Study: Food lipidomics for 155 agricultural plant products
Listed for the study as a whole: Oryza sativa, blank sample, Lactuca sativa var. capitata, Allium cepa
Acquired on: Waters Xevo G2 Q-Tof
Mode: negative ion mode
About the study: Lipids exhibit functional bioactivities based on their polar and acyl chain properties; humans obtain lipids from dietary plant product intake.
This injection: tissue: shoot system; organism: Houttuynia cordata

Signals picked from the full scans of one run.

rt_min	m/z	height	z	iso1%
2.61	133.014	6.8e2	-	-
2.61	796.485	5.9e2	-	-
2.61	134.035	1.8e2	-	-
2.62	255.827	3.3e2	-	-
2.62	261.892	1.8e2	-	-
2.63	119.027	1.5e2	-	-
2.63	137.037	2.1e2	-	-
2.65	159.975	2.9e2	-	-
2.66	646.424	4.4e2	-	-
2.66	200.859	2.7e2	-	-
2.67	447.086	3.1e2	-	-
2.67	116.022	2.8e2	-	-
2.67	1104.606	8.8e2	-	-
2.67	322.715	4.0e2	-	-
2.68	951.571	3.1e2	-	-
2.68	320.713	3.0e2	-	-
2.68	141.021	1.8e2	-	-
2.69	123.056	2.2e2	-	-
2.69	195.814	7.2e2	-	-
2.69	121.034	4.0e2	-	-
2.69	106.038	2.5e2	-	-
2.70	1105.598	2.7e2	-	-
2.70	988.571	2.4e2	-	-
2.70	714.414	1.8e2	-	-
2.70	148.045	1.6e2	-	-
2.70	607.360	2.1e2	-	-
2.70	162.840	2.1e2	-	-
2.71	257.820	3.4e2	-	-
2.71	1015.571	2.9e2	-	-
2.71	1014.568	2.8e2	-	-
2.71	534.386	2.4e2	-	-
2.72	221.841	5.2e2	-	-
2.72	996.571	2.6e2	-	-
2.72	849.499	4.4e2	-	-
2.72	1013.569	2.4e2	-	-
2.73	133.013	6.9e2	-	-
2.73	144.924	4.7e2	-	-
2.73	988.552	2.6e2	-	-
2.73	391.285	7.0e2	-	-
2.73	353.087	6.1e2	-	-
2.73	109.038	5.8e2	-	-
2.73	645.414	8.8e2	-	-
2.73	111.008	8.0e2	-	-
2.73	587.379	2.0e2	-	-
2.74	998.576	5.4e2	-	-
2.74	101.936	2.2e2	-	-
2.74	223.838	2.1e2	-	-
2.74	534.395	1.7e2	-	-
2.74	545.375	3.2e2	-	-
2.74	712.378	2.1e2	-	-
2.75	219.845	8.7e2	-	-
2.75	447.094	4.3e2	-	-
2.75	299.201	2.6e2	-	-
2.75	409.294	7.0e2	-	-
2.75	322.713	5.0e2	-	-
2.75	175.025	3.0e2	-	-
2.75	671.470	2.7e2	-	-
2.75	949.543	2.5e2	-	-
2.75	148.053	1.9e2	-	-
2.75	299.263	1.8e2	-	-
2.76	261.889	5.9e2	-	-
2.76	646.414	4.6e2	-	-
2.76	136.049	2.6e2	-	-
2.76	645.421	8.7e2	-	-
2.76	445.280	2.2e2	-	-
2.76	121.044	1.9e2	-	-
2.77	848.510	3.0e2	-	-
2.77	465.300	3.9e2	-	-
2.78	799.502	7.5e2	-	-
2.78	322.719	4.7e2	-	-
2.78	182.837	2.4e2	-	-
2.78	159.978	2.0e2	-	-
2.78	466.318	1.6e2	-	-
2.79	524.373	7.3e2	-	-
2.79	762.482	5.6e2	-	-
2.80	111.005	6.5e2	-	-
2.80	855.550	6.3e2	-	-
2.80	399.307	5.1e2	-	-
2.80	519.179	4.5e2	-	-
2.80	521.183	3.7e2	-	-
2.80	183.946	2.0e2	-	-
2.80	116.025	1.8e2	-	-
2.81	399.315	7.0e2	-	-
2.81	846.520	4.8e2	-	-
2.81	539.152	4.6e2	-	-
2.81	435.268	4.4e2	-	-
2.81	497.201	3.5e2	-	-
2.81	524.241	3.3e2	-	-
2.81	505.183	3.0e2	-	-
2.81	874.541	2.9e2	-	-
2.81	1188.851	1.7e2	-	-
2.82	144.922	6.8e2	-	-
2.82	160.841	4.6e2	-	-
2.82	839.541	4.4e2	-	-
2.82	134.894	4.3e2	-	-
2.82	542.143	4.2e2	-	-
2.82	353.082	3.7e2	-	-
2.82	393.301	2.8e2	-	-
2.82	533.309	1.5e2	-	-
2.83	503.184	5.5e2	-	-
